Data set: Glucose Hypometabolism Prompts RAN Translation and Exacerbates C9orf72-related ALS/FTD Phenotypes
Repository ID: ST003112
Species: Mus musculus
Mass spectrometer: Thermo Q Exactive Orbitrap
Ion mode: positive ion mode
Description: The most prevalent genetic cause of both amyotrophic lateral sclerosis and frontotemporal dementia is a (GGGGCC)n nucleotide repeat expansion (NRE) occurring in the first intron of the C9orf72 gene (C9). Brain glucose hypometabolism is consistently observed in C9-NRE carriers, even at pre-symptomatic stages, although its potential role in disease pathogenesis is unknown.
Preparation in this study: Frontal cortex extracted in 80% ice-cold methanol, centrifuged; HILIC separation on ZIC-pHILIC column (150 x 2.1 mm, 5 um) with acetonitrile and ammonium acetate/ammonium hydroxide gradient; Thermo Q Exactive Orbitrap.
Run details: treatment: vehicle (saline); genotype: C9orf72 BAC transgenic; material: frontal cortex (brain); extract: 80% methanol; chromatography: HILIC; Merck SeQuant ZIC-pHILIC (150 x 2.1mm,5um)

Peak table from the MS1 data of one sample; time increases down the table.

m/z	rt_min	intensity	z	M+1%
258.087	9.46	1.4e5	-	-
316.162	9.46	1.4e5	-	-
646.280	9.48	3.4e5	-	-
184.073	9.48	2.8e5	-	-
259.107	9.50	2.8e5	-	-
284.105	9.50	1.7e5	-	-
673.298	9.52	2.0e5	-	-
72.081	9.52	6.0e4	-	-
271.070	9.54	2.3e5	-	-
782.385	9.54	1.9e5	-	-
918.489	9.56	2.2e5	-	-
432.170	9.56	1.5e5	-	-
863.946	9.58	8.1e4	-	-
72.055	9.60	4.4e5	-	-
852.955	9.60	2.1e5	-	-
87.055	9.60	7.0e4	-	-
195.085	9.62	7.2e4	-	-
678.334	9.64	4.2e5	-	-
732.877	9.64	7.5e4	-	-
255.144	9.66	3.3e5	-	-
263.164	9.66	2.9e5	-	-
202.122	9.66	1.5e5	-	-
177.074	9.68	1.4e5	-	-
168.076	9.70	3.3e5	-	-
115.063	9.70	2.7e5	-	-
376.175	9.70	5.6e4	-	-
135.083	9.72	2.8e5	-	-
112.050	9.72	1.7e5	-	-
131.162	9.72	1.6e5	-	-
249.155	9.74	2.7e5	-	-
218.132	9.74	1.2e5	-	-
120.080	9.74	5.0e4	-	-
245.135	9.76	1.8e5	-	-
163.071	9.76	1.3e5	-	-
130.086	9.78	1.4e5	-	-
186.105	9.80	3.6e5	-	-
74.060	9.80	3.0e5	-	-
161.092	9.80	1.4e5	-	-
232.091	9.80	1.2e5	-	-
132.097	9.82	3.7e5	-	-
176.040	9.82	1.5e5	-	-
102.127	9.82	1.3e5	-	-
307.109	9.82	1.1e5	-	-
121.062	9.82	3.9e4	-	-
277.161	9.84	3.7e5	-	-
126.055	9.84	2.7e5	-	-
126.103	9.84	1.9e5	-	-
287.145	9.84	1.2e5	-	-
122.096	9.84	8.8e4	-	-
285.082	9.84	8.6e4	-	-
128.045	9.84	6.6e4	-	-
72.055	9.86	2.3e5	-	-
90.091	9.86	1.3e5	-	-
132.121	9.86	1.3e5	-	-
130.062	9.86	9.9e4	-	-
110.060	9.86	8.5e4	-	-
164.029	9.88	2.1e5	-	-
252.077	9.88	1.9e5	-	-
210.053	9.88	1.7e5	-	-
140.001	9.88	1.0e5	-	-
102.066	9.88	7.7e4	-	-
117.102	9.88	7.2e4	-	-
133.061	9.90	2.1e5	-	-
127.061	9.90	1.2e5	-	-
94.052	9.90	7.4e4	-	-
84.081	9.90	6.7e4	-	-
401.122	9.90	3.0e4	-	-
114.127	9.92	9.1e4	-	-
159.157	9.92	9.0e4	-	-
147.089	9.92	8.5e4	-	-
136.075	9.92	8.2e4	-	-
108.068	9.92	3.2e4	-	-
162.112	9.94	2.1e5	-	-
234.076	9.94	2.1e5	-	-
207.123	9.94	1.3e5	-	-
160.107	9.94	8.3e4	-	-
370.196	9.94	7.1e4	-	-
200.040	9.94	7.0e4	-	-
114.055	9.94	4.2e4	-	-
178.058	9.96	3.3e5	-	-
236.112	9.96	1.9e5	-	-
194.117	9.96	1.8e5	-	-
200.022	9.96	6.9e4	-	-
229.129	9.96	6.2e4	-	-
536.163	9.96	6.1e4	-	-
109.076	9.96	5.3e4	-	-
218.101	9.96	2.8e4	-	-
140.010	9.98	9.2e4	-	-
168.122	9.98	8.6e4	-	-
152.070	9.98	8.4e4	-	-
254.160	9.98	6.9e4	-	-
225.071	9.98	6.1e4	-	-
167.081	9.98	5.9e4	-	-
111.074	9.98	5.8e4	-	-
99.055	9.98	5.6e4	-	-
124.039	9.98	5.6e4	-	-
193.081	9.98	2.8e4	-	-
222.004	9.98	2.4e4	-	-
110.027	10.00	4.5e5	-	-
184.096	10.00	2.8e5	-	-
